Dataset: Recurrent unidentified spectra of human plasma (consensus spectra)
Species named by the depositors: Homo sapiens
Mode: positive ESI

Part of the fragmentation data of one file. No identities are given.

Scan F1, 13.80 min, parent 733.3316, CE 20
733.3304 0.65,
724.3261 0.10,
708.2466 0.19,
690.2368 0.10,
646.3340 0.25,
645.3312 1.00,
632.8026 0.09,
632.3016 0.14,
575.2970 0.14,
574.2942 0.63,
561.1788 0.29,
543.1679 0.15,
446.2543 0.15,
446.1519 0.15,
445.2517 0.87,
390.1335 0.09,
389.1302 0.70,
388.2302 0.16,
371.1198 0.15,
361.1353 0.20,
331.2088 0.13,
260.0878 0.19,
244.0928 0.09,
242.0772 0.30,
203.0663 0.17,
187.0714 0.33,
175.1190 0.30,
175.0713 0.10

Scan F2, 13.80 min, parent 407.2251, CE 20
407.2250 1.00

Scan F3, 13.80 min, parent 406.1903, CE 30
325.1489 0.04,
324.1455 0.23,
316.1291 0.03,
306.1192 0.05,
297.1535 0.02,
296.1505 0.16,
159.0915 0.05,
130.0649 0.02,
110.0711 0.22,
87.0996 0.04,
86.0962 1.00,
60.0442 0.09

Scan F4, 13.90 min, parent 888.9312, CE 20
817.6572 0.03,
817.4076 0.13,
817.1579 0.32,
816.9077 0.60,
816.6575 0.93,
816.4074 1.00,
816.1573 0.52,
776.6448 0.04,
776.3952 0.08,
776.1444 0.13,
775.8939 0.14,
775.6439 0.08

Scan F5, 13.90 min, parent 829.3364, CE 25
577.2258 0.12,
549.2303 0.18,
532.2033 0.15,
475.1822 0.17,
445.1719 0.07,
430.1562 0.43,
413.1299 0.19,
412.1460 0.08,
373.1352 0.46,
356.1086 0.10,
352.1657 0.07,
346.1397 0.22,
334.1397 0.26,
326.0981 0.09,
295.1442 0.09,
267.1492 0.11,
262.1186 0.08,
253.1183 0.35,
244.0929 1.00,
235.1078 0.08,
227.0664 0.08,
226.0824 0.21,
216.0980 0.21,
205.0973 0.07,
187.0714 0.11,
120.0809 0.94,
102.0551 0.13,
87.0555 0.15

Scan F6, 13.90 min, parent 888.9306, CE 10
888.9300 1.00,
817.4072 0.04,
817.1571 0.16,
816.9070 0.29,
816.6569 0.45,
816.4067 0.53,
816.1566 0.31,
776.1436 0.03,
775.8936 0.04

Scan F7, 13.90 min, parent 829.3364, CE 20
829.3344 0.11,
724.2934 0.19,
707.2680 0.12,
679.2724 0.09,
586.2514 0.18,
578.2278 0.09,
577.2254 0.62,
560.1986 0.19,
559.2150 0.13,
550.2319 0.09,
549.2304 0.45,
542.1882 0.12,
532.2033 0.18,
481.2080 0.10,
475.1822 0.19,
445.1718 0.09,
430.1561 0.70,
413.1295 0.16,
373.1354 0.68,
352.1657 0.14,
346.1398 0.14,
334.1397 0.26,
295.1443 0.09,
253.1184 0.36,
244.0929 1.00,
226.0825 0.11,
216.0980 0.09,
120.0810 0.38

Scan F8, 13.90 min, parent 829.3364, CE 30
532.2031 0.04,
475.1824 0.06,
430.1563 0.12,
413.1298 0.09,
394.1360 0.04,
373.1353 0.18,
356.1085 0.07,
346.1397 0.14,
334.1399 0.10,
326.0984 0.07,
318.1449 0.05,
288.1343 0.05,
267.1494 0.09,
262.1186 0.05,
253.1185 0.16,
244.0930 0.50,
241.0822 0.05,
235.1079 0.06,
227.0665 0.08,
226.0824 0.17,
216.0981 0.23,
205.0974 0.05,
199.0716 0.06,
187.0716 0.12,
177.1025 0.07,
120.0811 1.00,
102.0553 0.14,
87.0556 0.15

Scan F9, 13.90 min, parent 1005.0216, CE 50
380.1930 0.16,
362.1824 0.14,
267.1091 0.27,
251.1506 0.22,
249.0984 0.09,
240.1347 0.18,
239.1505 0.19,
239.1141 0.12,
224.1760 0.09,
222.1239 0.11,
213.0873 0.09,
211.1444 0.09,
183.1495 0.36,
167.0819 0.11,
166.0614 0.08,
157.0975 0.12,
150.0587 0.10,
129.1026 0.87,
128.0823 0.12,
110.0717 0.92,
102.0554 0.14,
101.0714 0.17,
86.0969 0.41,
84.0812 0.91,
84.0448 0.32,
83.0608 0.17,
70.0656 1.00,
56.0500 0.08

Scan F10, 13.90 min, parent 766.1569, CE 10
766.1569 1.00,
763.8996 0.02,
763.3968 0.03,
716.3814 0.03,
716.1329 0.03,
715.8881 0.03,
715.6374 0.03,
627.3382 0.02,
627.0045 0.03,
626.6711 0.03,
621.8236 0.04,
621.3218 0.06,
608.6654 0.02,
608.3320 0.05,
607.9980 0.08,
607.6636 0.07,
593.3128 0.02,
592.8105 0.03,
557.2939 0.02,
428.2502 0.03,
300.1918 0.03,
205.0901 0.05,
204.0865 0.55,
201.1233 0.06,
186.0760 0.13,
173.1283 0.02,
144.0655 0.02,
126.0549 0.05

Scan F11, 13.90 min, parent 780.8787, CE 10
780.8782 1.00,
772.8696 0.04,
772.3710 0.09,
771.8734 0.06,
737.3580 0.04,
736.8558 0.14,
736.3554 0.17,
731.3678 0.16,
701.3457 0.10,
644.3358 0.09,
574.2912 0.07,
573.2877 0.28,
555.2768 0.16,
517.2810 0.04,
516.2775 0.23,
418.2124 0.10,
417.2092 0.66,
387.1875 0.19,
347.1756 0.05,
346.1721 0.45,
329.1457 0.06,
328.1617 0.09,
300.1555 0.27,
257.1246 0.04,
219.1177 0.06,
218.1137 0.95,
201.0872 0.05,
200.1033 0.08

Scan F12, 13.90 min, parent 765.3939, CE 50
629.2887 0.19,
601.2938 0.08,
501.2496 0.06,
500.2464 0.31,
483.2196 0.06,
385.2195 0.09,
368.1931 0.08,
272.1356 0.11,
255.1090 0.36,
245.0771 0.06,
240.1345 0.08,
240.0981 0.06,
229.1186 0.11,
195.1131 0.17,
183.1131 0.21,
173.0924 0.09,
155.1182 0.06,
138.1281 0.08,
129.1026 0.48,
129.0662 0.14,
118.0866 0.06,
102.0553 0.29,
101.0713 0.13,
86.0968 0.10,
84.0811 1.00,
84.0448 0.55,
72.0812 0.52,
70.0655 0.08

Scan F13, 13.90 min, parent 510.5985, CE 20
500.2462 0.03,
485.2725 0.06,
318.1660 0.04,
300.1554 0.04,
272.1358 0.02,
258.1086 0.03,
247.1290 0.17,
230.1221 0.05,
229.1184 0.51,
201.0871 0.21,
183.1131 0.07,
173.0922 0.02,
130.0501 0.02,
119.0897 0.05,
118.0865 1.00,
102.0552 0.27,
84.0810 0.03,
84.0447 0.05,
73.0844 0.03,
72.0811 0.81,
55.0545 0.02

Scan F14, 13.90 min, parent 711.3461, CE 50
367.1966 0.02,
285.1340 0.02,
201.1228 0.02,
186.0755 0.04,
185.0914 0.02,
173.1279 0.03,
169.1329 0.03,
167.0809 0.03,
144.0649 0.05,
138.0544 0.05,
129.1017 0.09,
126.0544 0.07,
120.0802 0.04,
115.0859 0.04,
110.0707 0.05,
98.0595 0.04,
84.0802 0.05,
84.0438 0.02,
72.0802 0.29,
71.0679 0.05,
70.0645 1.00,
55.0536 0.03

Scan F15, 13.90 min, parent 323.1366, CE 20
323.1373 0.77,
305.1841 0.03,
277.0958 0.03,
219.0906 0.07,
210.9979 0.02,
178.0839 0.04,
174.0527 0.02,
157.0454 0.05,
156.0421 1.00,
147.0974 0.03,
146.0941 0.72,
124.1122 0.04,
62.9819 0.14

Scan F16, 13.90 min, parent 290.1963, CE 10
290.1962 1.00,
272.1858 0.01,
267.0387 0.01,
266.9299 0.02,
266.9087 0.01,
254.1753 0.01,
249.0286 0.02,
249.0078 0.01,
248.9003 0.01,
243.9140 0.03,
229.1666 0.01,
228.1594 0.07,
226.1802 0.06,
226.0386 0.01,
225.9038 0.01,
207.8931 0.01,
205.0186 0.01,
200.1645 0.02,
186.1125 0.03,
184.1696 0.05,
182.1539 0.02,
172.0968 0.10,
170.1174 0.01,
158.0811 0.02,
144.1019 0.01,
126.0913 0.01,
98.0964 0.01,
72.0809 0.01

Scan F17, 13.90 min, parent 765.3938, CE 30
765.3935 0.55,
745.3833 0.25,
729.3599 0.25,
728.3571 0.89,
629.2886 0.53,
628.3360 0.21,
606.8145 0.24,
593.3194 0.29,
592.8170 0.52,
557.2803 0.36,
500.2458 0.50,
484.2459 0.40,
339.1664 0.20,
300.1556 0.21,
258.1087 0.45,
240.0981 0.30,
229.1185 0.59,
228.1345 0.21,
201.0872 0.67,
200.1396 0.27,
195.1130 0.23,
171.1130 0.25,
129.1025 0.29,
102.0553 0.41,
101.0713 0.35,
84.0811 1.00,
84.0448 0.22,
72.0812 0.71

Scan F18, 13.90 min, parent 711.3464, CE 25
693.3924 0.06,
640.7958 0.02,
640.2943 0.03,
583.3445 0.03,
509.9348 0.03,
509.6017 0.10,
509.2672 0.13,
484.2765 0.04,
466.2651 0.04,
428.2507 0.02,
385.2081 0.02,
367.1975 0.03,
292.1028 0.04,
274.0921 0.12,
228.1339 0.03,
201.1232 0.05,
197.1283 0.05,
197.0442 0.02,
173.1284 0.06,
169.1335 0.06,
167.0336 0.02,
73.0842 0.04,
72.0809 0.86,
71.0686 0.04,
70.0652 1.00,
55.0543 0.05

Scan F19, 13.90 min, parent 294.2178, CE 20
294.2175 1.00,
277.2161 0.04,
272.0129 0.02,
271.0140 0.05,
253.9988 0.02,
253.0032 0.18,
250.2277 0.04,
249.2157 0.02,
248.2122 0.23,
248.1646 0.01,
247.1230 0.03,
233.2011 0.01,
222.2045 0.01,
221.2013 0.09,
209.0134 0.02,
179.1430 0.01,
151.1118 0.01,
135.1169 0.01,
132.1018 0.01,
121.1012 0.01,
109.1013 0.01,
99.0805 0.01,
95.0857 0.01,
90.9766 0.01,
86.0966 0.01,
81.0700 0.01,
71.0857 0.01

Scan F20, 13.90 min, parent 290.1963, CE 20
290.1969 0.72,
249.0283 0.09,
243.9141 0.22,
229.1660 0.08,
228.1594 0.58,
226.1801 0.40,
225.9037 0.08,
200.1644 0.41,
198.1852 0.12,
186.1125 0.76,
184.1696 1.00,
182.1540 0.65,
172.0969 0.97,
170.1175 0.10,
166.8664 0.13,
158.0812 0.51,
156.1020 0.19,
144.1020 0.22,
140.1072 0.21,
138.0912 0.09,
130.0862 0.10,
128.1071 0.17,
126.0914 0.61,
116.0706 0.09,
98.0966 0.41,
95.0855 0.08,
72.0810 0.41,
71.0856 0.09

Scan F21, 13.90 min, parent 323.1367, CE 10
323.1369 1.00,
305.2474 0.01,
300.9159 0.01,
299.0799 0.01,
282.9048 0.01,
281.9947 0.01,
277.0962 0.01,
156.0420 0.08,
146.0941 0.05

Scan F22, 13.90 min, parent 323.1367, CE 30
323.1382 0.10,
277.0963 0.03,
260.1624 0.03,
237.1010 0.04,
219.0905 0.16,
215.0230 0.02,
210.9976 0.03,
193.0748 0.09,
178.0840 0.05,
175.0643 0.08,
157.0453 0.04,
156.0421 1.00,
149.0487 0.04,
147.0975 0.03,
146.0941 0.77,
124.1122 0.38,
116.0707 0.03,
95.0856 0.02,
81.0700 0.03,
80.9479 0.02,
70.0652 0.03,
67.0544 0.02,
62.9820 0.33

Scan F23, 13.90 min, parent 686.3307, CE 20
686.3293 0.12,
604.2919 0.12,
603.7907 0.22,
593.3035 0.06,
539.7710 0.11,
539.2692 0.18,
523.2396 0.08,
478.2773 0.08,
474.7481 0.12,
425.2140 0.08,
425.1749 0.06,
424.1713 0.30,
406.1608 0.25,
358.1605 0.13,
296.1322 0.05,
295.1289 0.50,
278.1219 0.12,
277.1184 1.00,
259.0926 0.38,
241.0820 0.09,
231.1129 0.05,
229.1185 0.10,
167.0897 0.06,
166.0864 0.76,
120.0810 0.20,
102.0553 0.18,
86.0968 0.12,
72.0811 0.25

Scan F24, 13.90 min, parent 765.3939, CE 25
765.3935 1.00,
756.8858 0.04,
729.3607 0.04,
728.3569 0.14,
715.8590 0.04,
707.8782 0.05,
707.3555 0.08,
706.8542 0.13,
642.8338 0.06,
642.3330 0.09,
629.2882 0.06,
628.3360 0.05,
607.3161 0.06,
606.8143 0.11,
593.3189 0.04,
592.8160 0.08,
557.2816 0.05,
556.3088 0.04,
500.2463 0.08,
485.2725 0.05,
300.1556 0.04,
272.1357 0.03,
258.1087 0.05,
247.1290 0.04,
229.1185 0.07,
201.0873 0.08,
84.0811 0.07,
72.0812 0.06

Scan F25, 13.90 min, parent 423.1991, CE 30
423.1987 1.00,
379.1636 0.01,
277.0951 0.01,
233.0687 0.01

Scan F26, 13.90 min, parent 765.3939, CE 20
765.3934 1.00,
757.3847 0.01,
756.8833 0.01,
756.3868 0.01,
728.3576 0.02,
716.3594 0.01,
715.8599 0.01,
708.3826 0.01,
707.8774 0.01,
707.3551 0.03,
706.8543 0.04,
642.8333 0.02,
642.3330 0.02,
629.2874 0.01,
628.3356 0.01,
607.3156 0.02,
606.8147 0.02,
592.8151 0.01,
557.2792 0.01,
556.3080 0.01,
500.2461 0.02,
485.2708 0.01,
417.2349 0.01,
318.1660 0.01,
247.1289 0.01,
229.1184 0.01,
201.0871 0.01

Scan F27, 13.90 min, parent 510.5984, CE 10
510.5981 0.29,
505.2634 0.03,
504.9287 0.06,
504.5944 0.07,
472.2405 0.03,
471.9063 0.09,
471.5717 0.13,
428.8922 0.03,
318.1659 0.08,
248.1325 0.03,
247.1289 0.29,
229.1184 0.18,
201.0871 0.06,
119.0897 0.05,
118.0864 1.00,
102.0552 0.06,
72.0811 0.25

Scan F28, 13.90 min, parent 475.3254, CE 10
475.3250 1.00,
459.2796 0.05

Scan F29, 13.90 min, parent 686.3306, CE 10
686.3300 1.00,
604.2928 0.02,
603.7909 0.05,
424.1716 0.03,
295.1292 0.03,
277.1182 0.02,
166.0862 0.01

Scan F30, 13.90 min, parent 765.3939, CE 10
765.3936 1.00
